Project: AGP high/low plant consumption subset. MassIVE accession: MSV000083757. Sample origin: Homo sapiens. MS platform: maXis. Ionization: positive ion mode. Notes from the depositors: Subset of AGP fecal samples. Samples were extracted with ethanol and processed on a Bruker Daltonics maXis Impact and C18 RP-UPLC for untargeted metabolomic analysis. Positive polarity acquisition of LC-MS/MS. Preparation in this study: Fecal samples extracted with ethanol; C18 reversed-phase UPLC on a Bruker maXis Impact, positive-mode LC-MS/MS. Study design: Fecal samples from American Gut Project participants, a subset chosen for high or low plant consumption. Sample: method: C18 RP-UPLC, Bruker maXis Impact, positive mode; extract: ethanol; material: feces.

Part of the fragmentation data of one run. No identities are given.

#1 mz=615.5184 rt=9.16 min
283.2641 100
227.2004 89
255.2316 61
256.2348 17
228.2056 16
284.2657 15
311.2934 10

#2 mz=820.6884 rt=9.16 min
820.6885 100
255.2321 37
309.2758 20
818.6704 15
283.2632 11
311.2899 9
227.1986 6
310.2780 5
256.2359 4
117.0917 3
228.2065 3
312.2966 3
284.2677 3
175.1337 2
541.3736 2
121.1038 2
818.5058 2

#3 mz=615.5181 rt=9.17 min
283.2623 100
227.1997 90
255.2323 53
228.2035 18
284.2651 16
199.1718 10
312.2935 10
311.2926 9
256.2368 8
612.6050 4
199.1362 4

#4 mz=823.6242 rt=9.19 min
823.6271 100
820.6848 25
821.6882 18
255.2326 6
309.2787 6
311.2941 5
310.2854 4
819.6805 3
283.2596 3
227.2023 3
819.6531 3
256.2324 3
821.5773 2
284.2650 2
323.2979 2
596.4331 2
307.2632 2
133.1006 2
769.0801 2
821.9410 2
562.3273 1
141.1449 1
309.2277 1
723.2581 1
109.1024 1
185.1539 1
81.0301 1
312.2998 1
627.3974 1
118.0925 1
298.2856 1
363.1914 1
516.3077 1
747.1907 1
93.0698 1
291.2305 1

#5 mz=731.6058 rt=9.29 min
283.2634 100
255.2321 99
311.2948 73
227.2010 51
312.2969 18
284.2650 15
256.2363 14
228.2046 12

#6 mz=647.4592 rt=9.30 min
647.4616 100
147.1162 33
347.1767 30
291.1148 26
235.0535 26
441.2981 9
292.1199 7
189.1637 7
385.2348 7
159.0153 7
148.1195 6
348.1743 5
386.2501 3
255.0971 3
459.1296 3
365.1875 3
157.1200 3
309.1351 3
346.1588 2
248.1535 2
438.3010 2
146.1067 2
236.0511 2
630.6245 2
645.4224 2
228.1105 2
642.5010 2
622.8928 2
112.0745 2
149.0536 2
529.5183 2
403.2402 2
591.3886 2
349.1761 1
643.9036 1

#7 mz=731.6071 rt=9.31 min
227.2014 100
255.2327 97
311.2947 94
283.2630 72
312.2964 22
256.2340 14
228.2020 12
284.2656 7
687.4410 4
686.4555 4

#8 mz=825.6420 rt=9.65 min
825.6448 100
821.6942 2
283.2681 2
309.2791 1
284.2606 1
823.4832 1
569.4006 1
285.2643 1
823.8795 1
609.0605 1
684.5586 1

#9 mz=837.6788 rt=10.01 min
837.6793 100
311.2914 3
312.2956 3
553.4043 2
833.7196 1
834.7457 1
554.4250 1
549.5586 1
770.6827 1

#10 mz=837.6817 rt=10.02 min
837.6801 100
312.2994 4
311.2964 4
833.7254 2
835.5848 1
553.4214 1

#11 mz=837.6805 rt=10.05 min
837.6793 100
311.2962 3
312.2982 2
553.4093 1
833.7233 1
834.7407 1

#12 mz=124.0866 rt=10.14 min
124.0854 100
96.0403 10

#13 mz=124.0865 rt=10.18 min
124.0867 100
123.0920 34
123.9640 5

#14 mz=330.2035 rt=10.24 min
124.0854 100
165.1111 76
207.1230 71
148.0899 24
208.1329 22
83.0583 19
125.0712 10
196.8634 9
166.0955 8
306.9071 8
149.0876 8
190.1182 6
194.8653 6
263.8766 6
290.8831 5
183.1129 5

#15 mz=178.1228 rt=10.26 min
178.1239 100
148.0956 28
118.0848 16
114.9703 15
119.0478 13
151.0279 13
159.0938 6

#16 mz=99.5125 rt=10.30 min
97.0100 100
88.0026 50
87.0034 25
78.9976 14
96.0082 13

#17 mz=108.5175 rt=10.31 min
106.0129 100
87.0037 83
97.9478 68
86.0055 52
97.0113 48
102.9550 46
107.0128 46
98.0108 43
96.0087 32
98.9410 15

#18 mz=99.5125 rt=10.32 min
97.0092 100
98.0084 17
96.0083 15
87.0039 14
88.0053 11
89.0032 8

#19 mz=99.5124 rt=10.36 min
96.0087 100
97.0100 76
87.0038 62
88.0029 24
98.0091 10
88.0253 8
90.9477 7
95.9775 5

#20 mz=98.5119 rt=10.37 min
87.0030 100
96.0095 70
86.0105 17
95.0086 8

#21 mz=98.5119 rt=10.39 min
96.0092 100
87.0046 61
86.0075 28
95.0126 24
88.0065 21
79.0202 14
88.9723 11
97.0078 11
88.9508 8

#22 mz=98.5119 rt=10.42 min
96.0101 100
87.0051 28
86.0077 13
95.0114 7
97.0086 6
88.9502 5

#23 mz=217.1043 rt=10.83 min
217.1048 100
192.9341 13
212.9485 10
174.9567 10
192.0735 10
157.9624 9
148.9779 9
179.9023 8
154.9657 8
133.9248 7
131.9734 6
195.0031 6
195.9779 6
205.9317 5
192.9878 5

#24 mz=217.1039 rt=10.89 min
217.1058 100
126.9653 12
198.1882 11
194.9378 10
171.9306 9
192.9542 8
211.9517 7

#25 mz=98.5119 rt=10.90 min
96.0086 100
87.0045 35
90.9456 13
74.9522 8

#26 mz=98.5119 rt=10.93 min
96.0087 100
87.0034 92
90.9471 25
95.0107 21
86.0074 20
74.9531 18
77.9968 5

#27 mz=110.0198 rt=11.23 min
96.0091 100
87.0043 83
105.0151 31
77.9975 13
86.0049 13
95.0098 13
96.0822 12
85.9467 11
97.9557 5

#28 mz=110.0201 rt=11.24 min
96.0091 100
87.0044 56
105.0152 13
95.0104 11
96.9977 8
86.9732 6
87.0750 6
100.9412 5
90.9033 4

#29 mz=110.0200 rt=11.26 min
96.0075 100
87.0034 63
105.0113 17
108.0242 16
106.0152 15
85.9450 11
100.0843 5

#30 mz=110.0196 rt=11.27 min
87.0048 100
96.0086 51
95.0089 31
86.0068 15
90.9027 11
105.0124 10
100.9539 7

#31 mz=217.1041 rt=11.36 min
217.1037 100
113.9631 20
90.9462 10
171.9329 10
194.9696 10
175.9780 9
92.8983 9
151.9375 9
154.1250 4

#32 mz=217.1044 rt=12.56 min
217.1044 100
92.8981 8
169.9479 7
128.9239 6
182.9113 5

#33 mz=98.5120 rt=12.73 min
96.0093 100
87.0041 81
97.0100 28
95.0101 17
87.8710 8
86.0052 7
84.9471 7
77.9983 5

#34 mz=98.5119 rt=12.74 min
96.0090 100
87.0032 28
97.0106 22
95.0123 4
86.0084 4
90.9452 4

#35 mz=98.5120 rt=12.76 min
96.0081 100
87.0039 72
97.0102 34
95.0111 30
87.9990 16
86.0047 11
90.9424 8

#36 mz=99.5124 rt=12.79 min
96.0099 100
97.0094 68
87.0037 48
90.9480 7
98.0052 6
88.0018 5
97.8554 4

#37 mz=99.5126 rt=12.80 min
96.0083 100
87.0035 63
97.0091 49
88.0040 18
98.0079 10
90.9459 7
97.0265 6

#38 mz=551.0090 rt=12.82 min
480.9933 100
536.9957 100
115.9628 97
133.9705 81
245.9400 76
247.9346 70
117.9581 63
527.9854 62
526.9944 60
528.4950 48
528.9930 44
471.9795 42
539.4973 42
232.9186 41
481.9871 40
95.0112 33
185.9499 32
76.9341 32
294.9178 31
277.8900 29
319.9900 29
453.9481 29
472.9891 29
414.4853 27
265.9416 25
518.2512 25
321.9253 25
487.1857 25
454.9615 24
424.9427 24
548.9678 23
229.9109 23
256.9626 23
463.0110 23
469.4421 22
470.1183 22

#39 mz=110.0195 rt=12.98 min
87.0048 100
96.0091 69
100.0171 29
105.0157 20
95.0124 18
90.9514 18
99.9457 15
